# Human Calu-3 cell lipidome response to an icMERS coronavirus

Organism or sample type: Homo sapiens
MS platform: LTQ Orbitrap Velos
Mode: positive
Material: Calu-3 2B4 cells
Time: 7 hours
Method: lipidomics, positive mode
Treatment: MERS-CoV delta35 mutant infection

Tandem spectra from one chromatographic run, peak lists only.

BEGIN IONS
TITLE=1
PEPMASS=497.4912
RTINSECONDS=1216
104.1067 39
105.1098 9
128.9530 4
184.0730 100
185.0769 21
441.2169 6
479.3303 9
END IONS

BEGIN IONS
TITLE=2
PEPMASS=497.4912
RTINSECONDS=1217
183.9766 19
185.1091 5
242.2201 29
243.1971 43
244.1851 22
254.2089 48
255.2151 84
256.2198 43
311.3520 5
365.3500 4
409.4899 4
423.4200 4
437.3649 15
439.3037 4
441.2794 12
479.4016 100
480.3328 15
488.4548 4
END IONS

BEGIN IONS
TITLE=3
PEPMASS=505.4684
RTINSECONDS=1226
94.8550 8
128.9535 13
134.1161 6
141.0694 7
164.9294 7
174.1265 7
184.0729 100
198.9750 13
220.9547 8
264.2324 10
324.0942 6
354.2336 6
363.8737 7
371.7275 7
439.2839 7
446.2678 11
449.2061 6
462.2533 11
END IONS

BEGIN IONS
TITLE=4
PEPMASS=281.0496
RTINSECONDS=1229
179.1510 5
221.1876 4
245.2184 41
246.2207 16
263.2455 100
264.2201 32
END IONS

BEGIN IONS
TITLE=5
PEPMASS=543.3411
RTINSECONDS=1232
95.9203 5
102.0054 5
128.9536 9
132.0287 6
133.1005 8
188.9101 6
215.1275 9
241.1025 6
263.7911 6
283.2666 7
369.2495 5
380.8162 6
418.7888 6
487.1613 100
531.7684 6
532.5222 6
END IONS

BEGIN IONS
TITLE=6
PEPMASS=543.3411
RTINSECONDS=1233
215.1087 6
255.0641 9
283.3327 6
337.2848 8
349.1752 7
405.3848 5
421.6985 6
458.1463 14
469.3246 9
482.4191 6
483.3958 17
485.2159 14
487.2168 100
487.9258 8
501.4552 5
507.3800 7
525.3157 63
526.4097 27
END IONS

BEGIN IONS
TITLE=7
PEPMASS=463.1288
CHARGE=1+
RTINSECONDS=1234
95.0857 68
109.1013 63
121.8896 47
124.9374 56
128.9534 100
155.0103 97
290.2836 77
306.0997 48
307.1732 50
308.2957 63
316.0552 45
405.3343 60
416.8059 44
END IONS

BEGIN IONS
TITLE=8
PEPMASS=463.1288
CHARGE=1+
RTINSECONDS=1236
195.1075 9
197.0391 7
255.1567 23
297.1980 12
308.3687 13
333.2522 8
337.3701 7
389.3763 7
391.2634 7
403.3113 24
405.4298 24
407.3895 7
419.4178 17
420.4180 15
427.4075 20
444.6644 32
445.4071 100
446.3254 44
END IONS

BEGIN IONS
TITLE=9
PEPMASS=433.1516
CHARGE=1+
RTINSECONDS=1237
215.1013 9
223.0106 6
244.9844 9
271.1938 10
279.0816 29
321.0196 27
335.1700 76
377.0903 100
END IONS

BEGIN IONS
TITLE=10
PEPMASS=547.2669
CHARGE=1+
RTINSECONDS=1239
164.9319 8
221.0233 11
293.1930 11
306.2008 6
433.3375 7
471.1871 7
487.4122 16
488.8293 10
489.4946 16
490.2607 28
491.2285 100
503.4370 6
511.4147 7
525.3015 6
528.6968 24
529.4216 75
530.3262 30
539.0166 7
END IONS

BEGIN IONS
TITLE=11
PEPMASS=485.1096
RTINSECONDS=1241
133.0687 31
147.0029 6
169.0441 7
242.1868 92
243.2103 100
244.2435 12
333.2005 5
351.1643 14
466.3531 9
467.3537 27
468.4284 5
END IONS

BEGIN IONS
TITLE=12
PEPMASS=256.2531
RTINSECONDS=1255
219.2517 8
220.2244 46
221.2304 54
237.2712 4
238.2177 81
239.2336 100
END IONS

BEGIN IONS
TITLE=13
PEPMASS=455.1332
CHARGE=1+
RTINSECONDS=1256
213.1577 18
287.0708 8
325.2137 10
333.3189 9
353.3245 7
373.3156 10
375.2881 35
381.3659 10
394.3919 10
395.2321 26
397.3323 17
399.3572 20
409.3884 18
419.4350 18
436.3701 26
437.3994 100
438.5198 15
446.7808 43
END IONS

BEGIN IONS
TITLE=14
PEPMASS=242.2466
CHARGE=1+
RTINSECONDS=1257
86.0913 9
88.0088 100
98.1160 7
111.0883 6
113.9659 6
128.0141 6
130.1161 14
135.1591 7
139.0623 8
144.1311 15
160.1713 5
172.2099 21
220.9055 7
224.1388 12
END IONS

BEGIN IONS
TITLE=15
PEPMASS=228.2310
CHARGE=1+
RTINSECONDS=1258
74.0739 10
88.0539 63
100.0657 16
102.0693 73
110.9953 12
116.0613 23
128.1478 15
130.1358 12
153.1477 8
158.1528 15
168.0513 15
170.0813 13
171.0680 9
186.1680 9
192.1936 20
193.1893 26
210.0942 100
211.0672 59
END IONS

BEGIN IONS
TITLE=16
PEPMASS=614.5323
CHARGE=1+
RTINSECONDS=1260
140.0262 4
460.5319 12
475.4737 32
476.4585 4
501.4442 11
502.4663 100
503.4640 21
597.4915 7
END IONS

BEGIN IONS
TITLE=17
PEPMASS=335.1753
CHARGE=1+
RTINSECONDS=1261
109.0396 9
123.0337 7
193.1718 11
195.0836 10
215.1627 8
223.1069 22
237.2067 7
243.1202 42
248.9846 13
251.2225 7
265.2634 8
271.1877 21
277.1770 20
279.0898 100
281.1565 7
289.3076 7
299.2464 10
317.2937 91
END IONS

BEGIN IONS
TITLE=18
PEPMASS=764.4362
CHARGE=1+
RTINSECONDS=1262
276.1739 14
455.1432 31
511.1987 100
579.5743 6
747.4398 7
END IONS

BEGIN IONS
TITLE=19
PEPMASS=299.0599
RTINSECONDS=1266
93.0173 38
102.0286 39
121.0999 40
123.1170 43
201.1281 41
243.1707 38
280.2670 51
281.1943 38
281.2667 63
282.2775 100
END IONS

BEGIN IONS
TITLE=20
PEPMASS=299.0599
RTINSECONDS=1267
88.0866 7
170.9256 9
198.9893 7
211.1830 7
221.0373 6
225.0352 6
227.1888 9
239.1839 13
243.0959 13
253.1421 19
257.1458 11
263.2354 6
264.2151 5
271.2321 10
280.2828 17
281.1782 75
282.1639 16
283.0357 100
END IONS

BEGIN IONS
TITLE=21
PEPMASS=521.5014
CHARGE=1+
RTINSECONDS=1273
242.2158 17
245.2176 7
263.2341 16
280.2822 100
503.4270 5
END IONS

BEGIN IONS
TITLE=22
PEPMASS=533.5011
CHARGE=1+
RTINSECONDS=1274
245.2128 8
254.2647 56
263.2563 16
280.2593 100
515.4586 10
516.4530 4
533.4939 10
END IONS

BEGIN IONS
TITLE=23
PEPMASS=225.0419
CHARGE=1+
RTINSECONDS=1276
128.0517 4
189.1367 32
190.1356 19
207.1518 100
208.1406 51
208.9871 9
END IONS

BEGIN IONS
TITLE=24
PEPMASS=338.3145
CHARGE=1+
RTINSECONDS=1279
212.1276 30
214.2224 9
225.9913 36
237.2116 10
240.1495 24
242.2279 14
252.1797 8
254.2346 19
262.3030 9
268.2522 15
278.3222 8
282.2664 40
294.3337 10
296.2768 29
303.3593 16
320.2644 100
321.3759 64
322.2044 8
END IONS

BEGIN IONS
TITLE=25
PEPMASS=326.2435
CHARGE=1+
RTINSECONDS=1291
109.1002 5
265.2554 5
269.2489 6
281.3255 5
289.2900 5
290.2893 7
291.2311 12
298.3274 100
307.3668 25
308.2991 61
309.2863 16
END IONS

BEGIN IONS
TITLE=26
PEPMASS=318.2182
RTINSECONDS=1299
109.1022 1
135.0801 1
135.1159 1
149.0580 1
159.8201 1
220.0990 1
276.2696 1
276.2914 1
282.2787 3
300.2316 2
300.2882 2
301.2505 1
316.1938 4
318.2143 100
END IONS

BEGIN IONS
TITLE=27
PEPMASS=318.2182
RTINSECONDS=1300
151.1339 7
151.9907 5
195.1635 5
201.1422 9
206.2401 6
219.2032 6
254.9620 6
261.2326 6
262.1498 9
268.1868 7
272.2543 7
274.2390 5
276.1970 5
283.3384 9
285.2848 9
299.3582 9
300.3407 100
301.2882 50
END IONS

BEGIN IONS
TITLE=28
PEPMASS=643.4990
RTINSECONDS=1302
377.2528 13
378.2602 4
445.3154 71
475.3133 9
489.3775 22
501.3780 6
531.3754 88
557.4396 22
643.4996 100
END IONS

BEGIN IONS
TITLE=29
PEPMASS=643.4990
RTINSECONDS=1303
378.3057 5
445.3764 12
475.3654 4
531.4418 100
557.5380 11
END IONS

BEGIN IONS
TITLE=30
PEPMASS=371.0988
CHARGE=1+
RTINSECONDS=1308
116.9677 8
149.0446 6
195.0358 48
266.9986 74
281.0507 11
285.0092 100
299.0609 7
339.0380 4
355.0690 94
END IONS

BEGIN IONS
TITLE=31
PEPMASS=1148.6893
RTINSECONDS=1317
273.1326 5
313.2087 19
401.3400 11
455.3587 5
473.3036 13
513.3885 20
601.4258 10
673.5441 20
713.5627 30
801.5681 9
873.6313 24
913.6363 27
1001.6467 6
1041.6052 6
1112.6871 5
1113.7399 100
1131.6436 5
END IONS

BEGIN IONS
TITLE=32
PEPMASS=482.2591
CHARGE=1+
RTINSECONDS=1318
104.1066 65
124.9373 7
124.9995 7
167.9794 43
184.0729 27
421.2078 100
439.2185 6
482.2545 10
END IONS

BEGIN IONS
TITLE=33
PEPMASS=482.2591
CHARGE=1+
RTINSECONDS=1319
103.9670 10
167.8676 10
421.2433 100
422.2615 8
463.4255 5
464.3645 10
465.3568 12
END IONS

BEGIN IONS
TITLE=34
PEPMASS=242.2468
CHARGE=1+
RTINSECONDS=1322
88.0734 37
102.0276 60
109.1373 10
116.1040 11
128.1148 9
170.1013 10
182.0703 22
183.1510 16
184.2347 9
187.0359 12
199.1840 8
200.1468 12
205.1964 12
206.2180 33
207.2517 8
223.1699 26
224.2037 100
225.2473 79
END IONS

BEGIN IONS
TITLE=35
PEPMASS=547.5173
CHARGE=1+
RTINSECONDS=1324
245.1744 8
263.1834 13
268.2007 44
280.1838 100
443.3387 5
461.2414 5
529.3787 4
530.4091 8
END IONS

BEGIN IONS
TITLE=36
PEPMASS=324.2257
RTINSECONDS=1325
111.0602 14
123.0803 9
170.0999 23
184.2077 14
198.2127 26
212.1150 29
226.1468 39
240.2270 24
254.2609 37
264.1541 12
265.2250 13
266.2008 9
268.2159 35
282.2460 44
288.3271 15
296.3250 20
306.2153 100
307.3004 46
END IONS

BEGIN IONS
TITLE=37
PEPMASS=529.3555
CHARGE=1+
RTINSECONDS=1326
121.9616 31
408.3426 100
511.5349 5
END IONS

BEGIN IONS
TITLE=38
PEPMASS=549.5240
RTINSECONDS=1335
245.1505 5
246.2032 8
263.2466 7
264.1945 12
265.2234 7
268.2400 21
269.2322 33
270.2299 17
280.2638 49
281.2446 100
282.2293 55
489.2788 4
531.4081 14
END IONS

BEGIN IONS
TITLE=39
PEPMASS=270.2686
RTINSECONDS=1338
233.1782 6
234.1950 12
235.2097 51
252.1884 21
253.2042 100
END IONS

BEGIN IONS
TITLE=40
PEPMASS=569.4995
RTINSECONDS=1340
302.2543 12
379.2484 11
416.8332 8
430.7146 15
439.2722 12
465.2416 63
469.2901 10
483.2305 100
484.3779 18
485.2790 8
495.3371 13
509.2432 49
510.4377 16
511.4105 11
533.4216 10
551.3851 56
552.4478 49
553.3785 10
END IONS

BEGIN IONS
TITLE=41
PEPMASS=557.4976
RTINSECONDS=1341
283.3149 17
290.2574 12
311.2657 19
351.2520 12
363.4133 13
371.2430 22
469.3452 16
472.1217 21
483.4738 26
497.4476 45
498.2466 14
499.4109 54
500.3783 13
501.4594 12
515.1926 14
522.5749 17
539.4395 100
540.4910 81
END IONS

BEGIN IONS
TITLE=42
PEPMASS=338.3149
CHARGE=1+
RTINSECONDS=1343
90.0541 50
99.0642 70
109.0996 81
114.1543 50
128.9533 61
149.1325 55
158.8255 54
172.0068 88
177.1618 49
186.0198 67
209.9446 53
212.0374 53
240.0654 57
271.0847 47
296.3324 100
END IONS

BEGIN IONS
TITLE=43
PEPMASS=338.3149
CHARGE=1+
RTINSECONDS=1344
95.0593 8
175.1013 8
184.1307 14
200.0642 8
212.1267 15
226.1055 20
240.0490 13
242.1205 10
254.2492 16
264.3337 9
268.2906 14
278.2851 11
282.2899 25
296.2359 41
303.3747 29
310.3021 10
320.3098 100
321.3481 73
END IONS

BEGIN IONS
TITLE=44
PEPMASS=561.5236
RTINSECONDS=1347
245.3052 5
246.2208 10
263.3136 7
264.2251 16
265.2278 7
280.2553 53
281.2625 100
282.2639 58
461.3362 9
501.4222 7
526.5314 5
543.5274 19
544.5882 15
END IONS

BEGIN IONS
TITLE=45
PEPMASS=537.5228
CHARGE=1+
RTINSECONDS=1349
252.2432 5
268.2220 58
269.2207 100
270.2118 54
477.3202 6
519.3609 8
520.2988 6
END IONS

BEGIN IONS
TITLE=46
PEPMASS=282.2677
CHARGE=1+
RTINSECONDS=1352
222.1557 4
246.1965 40
247.1897 13
263.3256 5
264.2077 100
265.1885 29
END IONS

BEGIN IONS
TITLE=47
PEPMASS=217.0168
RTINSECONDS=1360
105.0193 18
111.0558 11
115.0262 5
118.9622 55
128.9440 5
131.0664 5
133.0089 100
147.0429 93
155.0529 50
157.0837 70
158.0654 9
161.1876 50
173.1186 61
175.1309 60
176.0154 11
189.1506 25
199.0349 85
200.1176 7
END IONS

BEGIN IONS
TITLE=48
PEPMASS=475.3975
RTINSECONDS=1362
209.1044 5
321.2793 32
363.2769 100
403.3915 10
460.3996 25
END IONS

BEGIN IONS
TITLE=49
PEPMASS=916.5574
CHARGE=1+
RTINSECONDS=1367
337.0232 20
393.0858 31
469.1165 9
525.1787 58
581.2419 100
637.3048 7
END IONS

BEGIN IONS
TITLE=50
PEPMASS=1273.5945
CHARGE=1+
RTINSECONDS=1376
337.0227 4
393.0856 8
525.1765 26
581.2416 100
637.3052 26
END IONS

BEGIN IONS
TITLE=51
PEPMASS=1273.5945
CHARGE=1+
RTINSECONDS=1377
525.2571 14
581.2877 39
637.3215 100
END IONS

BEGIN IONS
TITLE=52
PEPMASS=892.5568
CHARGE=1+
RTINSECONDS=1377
256.2628 13
393.0869 5
525.1791 22
581.2415 100
637.3039 31
END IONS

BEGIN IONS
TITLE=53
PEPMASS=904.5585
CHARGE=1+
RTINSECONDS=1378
393.0859 6
525.1790 21
581.2422 100
637.3046 33
END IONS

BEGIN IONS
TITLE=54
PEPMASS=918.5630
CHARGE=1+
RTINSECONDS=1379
393.0863 6
394.0896 6
525.1801 12
526.1827 23
527.1853 16
581.2425 44
582.2454 100
583.2478 84
637.3036 9
638.3083 33
639.3112 33
END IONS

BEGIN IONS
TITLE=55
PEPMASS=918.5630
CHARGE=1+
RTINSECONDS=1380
280.1948 5
281.1910 5
637.4251 32
638.4155 100
639.3121 92
END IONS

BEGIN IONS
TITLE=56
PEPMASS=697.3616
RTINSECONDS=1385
230.2432 4
525.1813 5
581.2418 100
599.5050 4
637.3051 78
659.2877 13
END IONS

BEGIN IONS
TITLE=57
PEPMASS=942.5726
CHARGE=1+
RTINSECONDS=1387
393.0861 6
525.1791 22
581.2417 100
637.3038 32
END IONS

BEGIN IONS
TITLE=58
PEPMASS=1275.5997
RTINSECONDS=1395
525.2560 13
526.2294 14
527.2513 7
581.3099 32
582.3249 41
583.3141 18
637.3793 62
638.3962 100
639.3804 63
END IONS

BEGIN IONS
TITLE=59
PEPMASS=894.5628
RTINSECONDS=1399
637.5320 28
638.4401 89
639.3415 100
END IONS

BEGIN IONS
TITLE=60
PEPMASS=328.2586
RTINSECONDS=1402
251.1257 4
255.1741 76
256.1607 23
267.2382 100
268.2195 8
273.2585 8
274.2404 5
282.2739 11
299.7032 4
300.3645 6
309.2641 68
310.2679 86
311.3063 17
END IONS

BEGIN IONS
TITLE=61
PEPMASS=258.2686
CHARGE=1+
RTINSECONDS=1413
74.0987 10
88.0188 100
89.0216 34
97.0861 11
100.0191 9
102.0241 93
103.0321 44
116.0305 36
117.0219 18
130.0331 15
131.0422 12
144.0211 13
145.1439 11
173.1232 16
187.1857 13
201.0936 12
215.2677 12
220.2240 10
END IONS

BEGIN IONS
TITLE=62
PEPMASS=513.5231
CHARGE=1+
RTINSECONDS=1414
123.0894 5
125.9966 4
168.9922 5
183.2019 4
256.2627 46
257.2662 100
258.2697 44
326.2576 5
420.8851 4
505.7486 4
END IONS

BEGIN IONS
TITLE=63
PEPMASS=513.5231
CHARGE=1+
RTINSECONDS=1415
256.2135 53
257.2039 100
258.2108 54
END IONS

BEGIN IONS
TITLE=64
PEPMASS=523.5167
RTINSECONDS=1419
104.1067 39
184.0730 100
506.3592 21
END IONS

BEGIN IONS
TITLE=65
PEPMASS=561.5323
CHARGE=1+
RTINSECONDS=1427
256.2420 14
257.3107 5
271.2968 12
278.2914 5
289.1866 21
294.2927 8
305.3058 9
306.2645 100
390.3008 4
433.8301 16
443.3387 7
461.2303 13
501.4178 11
503.3050 16
517.3410 7
525.5618 5
543.5471 34
544.4445 23
END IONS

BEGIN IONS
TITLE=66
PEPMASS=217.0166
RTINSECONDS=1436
109.0854 4
111.0427 7
119.1061 9
123.1024 5
133.1265 19
147.1346 10
149.1111 4
155.0883 47
157.0241 73
161.0705 22
173.0516 100
175.1081 13
176.0529 9
189.1655 8
198.2354 8
199.0824 83
200.1372 13
END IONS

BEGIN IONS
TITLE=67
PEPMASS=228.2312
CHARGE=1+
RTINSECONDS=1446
74.1032 10
88.0646 59
102.0937 39
109.0297 7
116.1359 24
125.0344 7
128.1191 26
135.0097 7
166.1317 10
168.1465 13
175.0745 45
182.1231 6
184.1643 7
186.1419 16
193.1852 70
200.1235 7
210.1003 100
211.1923 89
END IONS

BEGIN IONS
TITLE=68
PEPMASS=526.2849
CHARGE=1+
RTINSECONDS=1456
167.9794 22
184.0730 5
465.2341 100
470.1201 6
483.2451 5
526.2864 75
END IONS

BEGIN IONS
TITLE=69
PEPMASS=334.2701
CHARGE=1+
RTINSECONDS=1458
166.1221 5
222.1852 8
278.2104 5
304.2603 100
316.2972 6
END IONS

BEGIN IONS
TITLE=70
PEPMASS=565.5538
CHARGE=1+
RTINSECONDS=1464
282.2395 54
283.2410 100
284.2398 49
END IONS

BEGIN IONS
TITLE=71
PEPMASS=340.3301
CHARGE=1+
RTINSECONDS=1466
123.1284 6
200.1089 6
209.1176 7
242.0859 7
243.1292 6
280.2763 18
281.1342 10
283.2701 6
291.3344 19
294.3458 8
298.3172 18
304.2743 14
305.3618 7
308.2891 9
309.3496 7
312.3339 100
322.2569 84
323.3254 18
END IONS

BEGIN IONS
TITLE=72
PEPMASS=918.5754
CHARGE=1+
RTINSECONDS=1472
337.0233 16
393.0858 26
469.1162 8
525.1788 49
581.2419 100
637.3041 9
END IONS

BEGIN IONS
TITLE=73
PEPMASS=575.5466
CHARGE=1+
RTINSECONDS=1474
294.2766 6
434.2007 100
435.0281 43
558.5922 11
END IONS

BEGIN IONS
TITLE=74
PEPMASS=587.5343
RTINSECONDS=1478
269.0699 8
282.2335 29
289.3438 12
305.3724 13
306.2579 100
370.2574 10
446.3251 62
447.2724 26
454.2622 11
487.3737 10
489.2364 10
527.0756 13
527.7843 12
529.5650 11
531.3789 8
551.4131 10
569.4633 77
570.5424 26
END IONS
